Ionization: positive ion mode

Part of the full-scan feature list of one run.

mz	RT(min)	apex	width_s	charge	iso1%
1065.638	50.48	1.0e4	21	-	-
366.289	50.48	9.8e3	21	-	-
944.660	50.48	8.9e3	8	-	-
541.282	50.55	1.9e4	29	-	-
738.507	50.55	1.0e4	23	-	-
235.186	50.55	9.6e3	38	-	-
308.001	50.61	3.7e4	17	-	-
943.656	50.61	1.3e4	133	-	-
780.515	50.61	1.0e4	62	-	-
188.019	50.64	2.9e4	21	-	-
769.566	50.64	2.0e4	31	-	-
609.413	50.64	1.2e4	95	-	-
377.048	50.64	1.1e4	23	-	-
1139.696	50.64	9.5e3	29	-	-
811.920	50.67	2.3e4	32	-	-
117.589	50.67	1.3e4	47	-	-
311.995	50.67	1.3e4	24	-	-
610.211	50.67	1.0e4	72	-	-
589.483	50.70	1.9e4	31	-	-
803.563	50.74	1.1e4	34	-	-
496.117	50.74	8.6e3	20	-	-
768.563	50.77	4.0e4	37	-	-
308.000	50.80	3.2e4	11	-	-
266.232	50.80	1.7e4	22	-	-
1141.867	50.80	1.1e4	17	-	-
382.036	50.80	8.7e3	57	-	-
309.997	50.83	3.6e4	13	-	-
758.570	50.83	2.9e4	107	1	65
1140.572	50.83	1.0e4	32	-	-
1124.722	50.86	3.5e4	48	-	-
188.019	50.86	3.1e4	31	-	-
495.114	50.86	2.9e4	273	-	-
629.194	50.86	2.2e4	31	-	-
919.655	50.86	1.1e4	59	-	-
699.495	50.86	9.2e3	20	-	-
1127.692	50.86	8.6e3	16	-	-
1137.834	50.89	1.1e4	23	-	-
309.997	50.91	3.1e4	7	-	-
1022.770	50.91	2.4e4	159	-	-
1020.754	50.91	1.9e4	55	-	-
